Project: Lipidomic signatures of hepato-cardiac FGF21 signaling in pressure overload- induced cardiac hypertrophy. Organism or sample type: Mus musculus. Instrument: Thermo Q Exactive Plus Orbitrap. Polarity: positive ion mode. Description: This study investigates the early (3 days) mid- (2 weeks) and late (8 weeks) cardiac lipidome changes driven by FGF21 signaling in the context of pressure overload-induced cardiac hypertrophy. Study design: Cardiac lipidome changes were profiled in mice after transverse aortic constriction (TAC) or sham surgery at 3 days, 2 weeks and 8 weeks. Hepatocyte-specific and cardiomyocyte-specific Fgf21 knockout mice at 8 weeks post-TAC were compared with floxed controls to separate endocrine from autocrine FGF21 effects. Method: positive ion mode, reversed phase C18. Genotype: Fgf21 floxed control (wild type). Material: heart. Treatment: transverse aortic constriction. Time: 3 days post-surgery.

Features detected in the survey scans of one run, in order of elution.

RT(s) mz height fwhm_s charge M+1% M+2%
31 225.2088 3.0e6 6 - - -
31 211.1934 2.2e6 6 - - -
32 384.7712 1.0e7 5 2 47 -
32 362.7580 7.0e6 5 - - -
34 204.1703 2.8e7 6 - - -
34 316.2111 2.7e7 6 - - -
34 272.1849 4.7e6 6 - - -
34 202.1800 4.4e6 8 - - -
34 239.1484 4.1e6 7 - - -
34 195.1224 3.2e6 7 - - -
34 504.3473 2.8e6 7 - - -
34 187.1438 2.6e6 6 - - -
34 344.2271 2.2e6 7 - - -
36 251.1847 3.4e6 8 - - -
36 300.1980 2.8e6 12 - - -
36 288.2161 2.6e6 6 - - -
38 170.0659 9.0e6 8 1 6 17
38 151.0351 7.5e6 8 1 6 16
40 583.3772 6.0e6 6 2 70 -
40 316.2476 5.9e6 8 - - -
40 344.2062 3.6e6 8 - - -
42 342.2634 3.3e6 8 - - -
44 368.2791 3.8e6 8 1 22 -
46 344.2790 1.3e7 6 1 21 -
46 346.3096 3.3e6 8 1 25 -
46 724.9663 2.5e6 8 - - -
48 388.3052 2.5e6 8 - - -
50 370.2947 1.6e7 8 1 23 -
50 304.2992 1.5e7 8 1 23 -
50 414.3208 4.4e6 6 1 25 -
52 396.3103 1.8e7 7 1 25 3
54 440.3364 5.3e6 7 1 26 -
55 568.3393 3.1e7 5 1 33 -
55 422.3256 3.6e6 9 - - -
57 372.3100 3.9e7 6 1 24 -
57 279.1584 3.0e6 6 - - -
59 544.3389 1.1e7 8 1 31 -
59 416.3361 7.8e6 8 1 24 -
59 494.3232 3.5e6 8 1 24 -
59 472.3412 2.5e6 6 - - -
59 850.5412 2.4e6 6 1 46 -
59 418.3516 2.2e6 8 1 23 -
61 398.3257 6.0e7 8 1 26 3
63 332.3305 1.1e8 12 1 24 3
63 520.3388 4.9e7 7 1 29 5
63 442.3518 1.7e7 7 1 26 3
63 448.3410 4.3e6 7 1 30 -
63 634.4518 3.3e6 5 1 34 -
65 424.3415 5.3e7 7 1 28 4
65 590.4259 4.2e6 7 1 32 -
67 546.3993 4.8e6 6 1 33 -
67 546.3553 3.6e6 8 - - -
68 502.3732 3.9e6 6 1 31 -
69 458.3472 3.0e6 5 1 28 -
72 466.2924 5.1e6 4 1 25 3
73 604.4054 2.3e6 4 1 33 -
75 496.3389 3.7e8 6 1 26 5
75 530.3459 6.6e6 6 1 31 -
75 502.3135 5.2e6 6 1 33 -
75 485.2897 4.2e6 6 - - -
75 544.3617 2.2e6 6 - - -
77 400.3411 9.5e7 8 1 25 3
77 360.3614 2.6e7 8 1 26 4
77 518.3206 7.4e6 8 1 25 4
79 522.3542 5.1e7 9 1 29 5
79 454.2917 4.3e6 7 1 23 -
79 444.3671 2.1e6 6 1 23 -
81 426.3570 1.3e8 8 1 27 4
86 360.3618 4.1e7 6 1 27 3
86 682.3631 1.6e7 5 1 39 8
86 654.3320 1.4e7 5 1 35 7
86 724.4101 1.1e7 5 1 41 9
86 637.3053 8.5e6 5 1 34 7
86 738.4253 7.1e6 5 1 40 9
86 696.3782 5.9e6 5 1 37 -
86 452.3727 4.2e6 7 1 27 4
86 368.3512 4.1e6 5 1 25 -
86 695.3578 2.2e6 5 - - -
89 510.3552 3.6e6 6 1 27 4
107 524.3706 2.0e8 5 1 29 5
107 546.3516 7.7e6 6 1 27 5
107 1047.7333 2.1e6 3 1 63 18
108 428.3727 2.1e7 6 1 28 4
113 454.3886 1.1e7 6 1 29 4
113 482.3239 5.4e6 6 1 26 3
118 422.3993 2.1e6 4 1 28 4
123 388.3937 9.4e6 5 1 29 4
129 538.3864 2.2e6 6 1 26 4
130 440.4094 6.5e7 5 1 30 5
157 552.4028 2.8e6 7 1 31 5
176 381.2974 5.2e6 5 1 23 -
176 747.5931 4.1e6 5 1 43 10
183 391.2841 3.6e6 4 1 26 3
183 436.3421 2.1e6 4 1 28 4
190 468.4409 4.0e7 4 1 32 5
194 708.4157 1.7e7 4 1 42 10
194 722.4307 1.1e7 4 1 42 10
194 666.3686 9.4e6 4 1 38 8
194 621.3108 5.5e6 4 1 36 6
194 680.3836 5.2e6 4 1 38 8
194 638.3373 4.2e6 4 1 37 6
194 679.3637 2.5e6 4 1 36 9
200 679.5627 5.0e6 5 1 43 9
200 340.2843 4.8e6 5 2 44 -
202 723.5885 1.3e7 4 1 46 12
202 362.2971 7.4e6 4 2 46 -
208 368.4248 2.3e6 5 1 27 3
213 723.5886 9.7e6 5 1 46 11
213 362.2970 3.1e6 4 2 49 -
217 540.4259 1.4e7 4 1 34 7
242 481.8739 3.8e6 5 2 58 -
247 503.8870 7.4e6 5 2 64 -
247 1006.7666 2.5e6 5 1 65 20
261 503.8869 3.1e6 6 2 63 -
264 422.3988 2.5e7 5 1 29 4
265 554.4412 8.7e6 6 1 34 6
266 751.6196 5.0e6 5 1 49 12
266 376.3128 3.1e6 5 2 49 -
269 828.5533 5.7e6 10 1 52 14
282 786.5069 3.4e6 6 1 49 13
283 878.5663 1.7e7 7 1 53 16
285 751.6198 3.3e6 7 1 47 12
286 804.5533 4.0e6 9 1 49 13
291 568.4571 5.0e6 5 1 36 6
292 778.5352 3.0e7 8 1 45 -
293 800.5194 2.1e6 7 1 47 10
298 780.5501 6.6e6 12 1 39 10
298 645.4766 3.1e6 6 2 81 -
300 701.5598 9.0e6 7 1 43 9
302 854.5680 1.4e7 7 1 52 15
307 804.5473 1.1e8 9 1 46 10
307 826.5336 4.1e6 10 1 51 11
309 880.5835 4.8e6 7 1 58 17
309 599.5027 2.2e6 6 1 40 8
310 736.4909 2.1e6 6 1 42 10
313 754.5380 4.5e6 8 1 44 10
318 830.5632 1.7e9 7 1 49 11
318 184.0729 4.9e6 7 1 7 -
318 625.5180 4.7e6 6 1 47 10
318 833.5573 3.0e6 6 - - -
318 902.5732 2.7e6 6 1 57 17
318 770.5123 2.4e6 6 1 49 16
320 762.5062 2.0e7 7 1 44 11
320 812.5222 3.2e6 7 1 61 17
324 730.5384 1.7e7 9 1 41 9
324 852.5474 5.7e6 18 1 54 11
327 888.6212 2.3e6 14 1 51 15
328 517.9018 2.5e6 8 2 68 -
329 689.5595 7.2e6 8 1 42 9
334 792.5489 5.2e7 7 1 39 11
339 788.5211 1.8e8 6 1 45 11
339 764.5589 3.8e6 7 1 44 11
340 856.5671 2.4e6 8 1 65 20
341 806.5653 1.6e8 8 1 51 14
341 856.5836 1.9e7 8 1 57 15
342 756.5532 6.4e7 15 1 44 10
342 780.5537 3.6e7 8 1 48 -
347 719.5700 4.3e6 7 1 38 9
347 762.5070 2.1e6 8 1 49 -
347 832.5818 2.9e7 8 1 48 13
347 818.5681 1.3e7 13 1 51 13
347 575.5030 6.1e6 8 1 39 8
347 764.5435 3.6e6 8 1 42 10
347 790.5739 3.1e6 20 1 52 20
356 814.5730 1.8e7 9 1 50 -
357 782.5636 1.2e8 10 1 43 10
357 804.5511 4.3e6 13 1 47 -
358 768.5547 6.3e6 10 1 47 12
360 582.4724 2.8e6 6 1 35 6
364 764.5234 9.5e6 7 1 47 12
364 814.5393 3.8e6 8 1 49 14
370 882.5995 2.4e6 9 1 62 19
371 756.5539 2.4e7 7 1 45 10
371 790.5383 1.6e7 7 1 47 10
371 776.5233 1.1e7 7 1 45 11
371 776.5583 9.9e6 6 1 47 -
371 816.5876 9.6e6 8 1 53 14
371 794.5694 9.3e6 9 1 49 13
371 369.3506 4.4e6 10 1 29 -
373 744.5539 2.7e7 8 1 44 12
373 822.5969 7.4e6 7 1 50 12
373 828.5475 7.0e6 9 1 48 -
373 858.5996 3.7e6 9 1 54 15
375 864.6217 3.3e6 8 1 48 -
377 703.5750 1.3e8 12 1 43 9
377 651.5340 3.3e6 10 1 44 -
377 928.5905 2.6e6 12 1 50 -
379 450.4291 2.2e6 11 1 33 -
380 806.5644 4.3e9 11 1 48 11
380 184.0728 1.5e7 13 1 6 -
380 201.7660 3.9e6 9 - - -
380 790.5755 3.3e6 17 1 54 20
382 740.5218 5.1e6 9 1 46 -
385 772.5272 6.3e7 8 1 49 11
386 770.5687 4.8e6 14 1 44 -
387 706.5381 3.7e7 9 1 40 8
388 778.5740 2.9e6 12 1 57 -
392 832.5801 6.1e8 9 1 51 15
392 746.5122 2.2e6 7 1 49 15
396 836.5410 6.3e7 12 1 50 14
396 729.5909 1.6e7 11 1 42 10
401 792.5538 3.7e6 8 1 49 -
401 734.5128 3.1e6 8 1 46 11
403 766.5738 5.6e6 9 1 49 -
405 732.5540 1.2e8 17 1 44 10
405 627.5346 6.6e7 7 1 44 10
405 904.5892 3.6e7 7 1 53 15
405 887.5629 1.6e7 7 1 46 16
405 904.5680 6.2e6 7 1 47 14
405 887.5422 2.3e6 7 1 42 14
408 858.5988 1.8e7 10 1 50 15
410 782.5655 1.7e9 11 1 49 14
410 764.5221 1.0e9 9 1 46 12
410 623.5026 6.8e6 9 1 45 9
412 184.0729 8.1e6 15 - - -
414 748.5278 5.1e6 8 - - -
414 760.5279 2.2e6 9 1 42 12
416 722.5115 6.1e6 8 1 41 10
418 808.5821 8.1e8 11 1 51 15
420 790.5377 7.2e8 7 1 47 12
420 705.5908 3.6e7 7 1 39 9
420 603.5341 1.0e7 7 1 39 8
420 649.5186 4.9e6 9 1 47 8
420 880.5902 4.2e6 7 1 54 14
420 774.5427 2.5e6 9 1 56 16
420 863.5641 2.2e6 8 1 45 21
421 820.5817 2.7e7 9 1 54 15
421 749.5330 6.3e6 15 1 42 8
423 577.5186 3.3e7 11 1 38 7
423 766.5590 1.5e7 12 1 46 12
426 790.5676 8.4e8 9 1 50 15
426 184.0731 1.0e7 16 1 6 -
427 758.5673 1.3e9 10 1 41 8
427 834.5994 2.7e7 13 1 50 13
429 812.5403 3.5e6 15 1 52 -
429 761.5602 2.7e6 8 1 12 -
432 780.5520 2.2e6 12 1 50 -
433 785.5732 6.4e6 5 - - -
436 867.5846 2.7e6 13 1 50 16
436 724.5276 2.6e6 10 1 48 11
438 717.5908 8.3e6 9 1 45 10
439 820.5833 1.3e8 9 1 50 13
439 816.5888 1.0e8 10 1 58 15
439 184.0730 4.5e6 9 - - -
440 784.5792 6.3e8 10 1 44 9
440 740.5232 7.6e7 8 1 45 11
444 603.5342 3.1e6 23 1 45 9
445 846.5991 3.3e6 13 1 54 16
447 720.5543 1.5e7 13 1 43 10
449 790.5584 5.7e6 11 1 41 -
451 792.5850 3.1e8 12 1 47 13
452 766.5384 1.1e8 10 1 46 11
452 629.5503 6.2e6 8 1 41 8
452 778.5390 5.0e6 10 1 48 -
452 906.6058 2.7e6 8 1 57 18
456 835.6025 1.1e7 11 1 25 5
460 818.6040 7.3e7 11 1 52 14
460 716.5233 3.1e7 10 1 43 9
460 743.6075 3.7e6 10 1 44 9
462 808.5833 1.0e8 11 1 50 -
462 792.5545 8.8e6 7 1 58 17
462 790.5390 3.4e6 10 1 55 -
462 1464.0400 3.4e6 8 1 95 46
462 184.0731 3.0e6 15 - - -
463 766.5730 1.4e8 11 1 49 12
463 607.5079 3.3e6 9 1 36 13
463 692.5587 2.5e6 14 1 36 11
463 748.5241 7.0e8 11 1 41 7
463 1496.0453 2.1e7 7 1 81 32
463 746.5717 1.8e7 19 - - -
463 835.6302 2.2e6 9 1 54 17
468 747.5750 5.6e6 23 - - -
470 778.5380 3.5e7 8 1 46 11
470 860.6150 2.7e6 14 1 53 17
473 742.5390 3.8e7 11 1 45 10
473 804.5882 9.0e6 12 1 47 11
475 796.5832 3.3e7 12 1 49 12
476 774.5410 2.9e8 11 1 44 9
476 810.5985 3.8e7 13 1 51 12
479 718.5749 2.7e6 27 1 42 10
481 822.5994 8.2e6 11 1 49 13
486 750.5437 1.3e7 10 1 46 11
489 742.5752 3.6e7 15 1 46 11
489 768.5902 2.0e7 18 1 45 11
492 766.5392 1.0e7 18 1 43 -
494 804.5896 1.2e7 10 1 51 12
495 794.6041 4.8e7 12 1 45 11
495 772.5849 2.5e7 10 1 45 11
497 776.5596 5.7e6 9 1 52 12
498 856.5784 2.9e6 28 - - -
500 810.6012 2.9e7 10 1 48 14
500 820.6222 4.8e6 8 1 50 15
500 798.6018 2.3e6 10 1 56 -
501 724.5279 5.1e7 10 1 45 10
503 837.5887 5.3e6 10 1 19 -
505 834.5958 3.6e9 14 1 50 11
505 731.6065 7.0e7 10 1 44 11
505 208.7735 4.9e6 12 - - -
505 184.0728 1.2e7 16 1 6 -
507 744.5896 1.5e7 14 1 44 13
508 754.5373 5.9e6 10 1 49 -
510 750.5425 7.5e7 12 1 45 11
510 860.6125 3.1e7 11 1 53 13
510 768.5528 3.3e6 12 1 44 9
514 734.5662 5.6e8 13 1 45 12
514 762.5424 4.8e6 11 1 50 12
516 1468.1284 1.3e7 10 1 89 42
516 792.5899 6.5e6 15 1 46 -
517 770.6039 5.7e6 13 1 46 14
517 806.6056 2.1e6 15 1 57 18
521 1494.1443 5.6e6 12 1 83 33
524 776.5562 1.3e7 12 1 47 13
527 700.5279 2.3e7 11 1 38 9
528 782.5646 4.5e6 18 1 48 -
528 1460.1023 3.0e6 10 1 92 47
529 757.6249 2.3e7 10 1 34 8
530 760.5813 1.4e9 16 1 44 10
531 184.0730 7.5e6 12 - - -
535 762.5426 1.3e7 11 1 60 15
535 752.5604 4.4e6 12 1 46 12
541 726.5433 9.2e6 11 1 44 10
545 792.5515 1.3e9 14 1 46 12
545 810.5974 1.1e9 12 1 51 14
545 184.0730 6.9e6 15 1 7 -
546 879.6573 2.9e6 16 1 54 -
548 651.5345 9.6e6 14 1 52 11
551 786.6014 3.8e8 15 1 47 12
552 818.5673 2.6e7 8 1 52 15
553 836.6129 3.0e8 11 1 55 15
556 834.5820 7.1e6 9 1 38 -
556 692.5228 2.5e6 9 1 35 8
558 750.5438 6.1e6 16 1 48 13
559 849.6175 4.3e6 15 1 30 6
562 848.6143 8.2e6 15 - - -
563 733.6223 2.5e6 11 1 48 12
567 184.0731 2.7e6 8 - - -
568 794.6036 2.9e6 13 1 50 13
569 818.6042 4.2e7 12 1 51 14
571 786.5955 6.2e8 13 1 46 10
571 718.5387 1.5e7 14 1 40 9
573 812.6149 1.9e7 20 1 51 13
575 750.5590 8.4e7 9 1 50 13
575 663.4546 5.3e7 9 1 46 11
575 764.5747 4.7e7 9 1 54 13
575 708.5122 2.2e7 10 1 44 11
575 680.4806 1.4e7 9 1 43 10
575 722.5274 1.4e7 10 1 47 12
575 736.5430 5.9e6 9 1 49 -
575 808.5808 4.8e6 16 1 50 -
575 778.5909 3.8e6 9 1 48 12
585 848.6147 8.6e7 14 1 57 16
587 627.5347 5.5e6 9 1 40 10
588 768.5496 5.5e8 12 1 41 8
588 745.6229 4.1e7 10 1 45 11
588 184.0731 2.1e6 8 - - -
588 771.6375 2.7e6 11 1 56 19
589 744.5547 8.7e6 13 1 45 10
591 718.5754 1.2e7 14 1 45 10
591 776.5583 3.2e6 15 1 54 12
594 794.5681 4.8e7 11 1 49 12
596 748.5862 7.2e6 15 1 45 11
598 634.5408 2.2e6 9 1 40 9
602 820.6206 1.4e7 22 1 49 13
608 862.6310 9.6e6 16 1 56 15
608 775.6054 4.6e6 25 - - -
613 744.5555 6.3e7 12 1 45 10
613 744.5894 2.8e7 18 1 44 10
613 790.6092 2.1e6 18 1 51 14
614 836.6140 7.7e7 14 1 53 14
614 771.6397 9.5e6 12 1 41 7
614 775.5894 2.2e6 12 - - -
614 774.5869 2.1e6 7 - - -
616 776.5534 3.8e8 11 1 47 11
616 812.6146 8.8e7 14 1 51 12
616 774.6027 1.3e7 23 - - -
616 752.5593 7.2e6 10 1 48 11
616 770.5724 2.6e6 13 1 43 9
618 720.5914 3.0e7 16 1 45 10
618 794.6041 6.8e6 15 1 46 -
620 782.5681 2.3e6 12 1 51 -
621 802.5742 5.8e6 10 1 51 13
623 770.6072 2.1e6 17 1 43 9
626 806.5688 1.9e7 13 1 45 12
632 746.6064 1.7e7 31 1 47 11
632 824.6158 9.1e6 15 1 49 13
635 658.5416 3.3e6 9 1 44 9
648 778.5744 7.2e6 13 1 46 12
653 684.5570 2.4e6 13 1 47 7
656 796.6215 2.8e6 18 1 53 14
657 794.5658 2.8e7 13 1 45 14
657 702.5443 7.6e6 12 1 42 9
659 770.5703 6.9e6 11 1 46 11
661 800.6160 7.5e6 18 1 49 13
667 752.5598 2.2e7 12 1 45 10
671 838.6314 1.2e7 14 1 51 14
674 862.6311 1.7e7 14 1 55 16
675 759.6324 1.1e8 13 1 41 9
675 778.5733 1.4e7 13 1 46 12
675 785.6520 5.3e6 13 1 48 12
675 782.5685 5.1e6 12 1 47 -
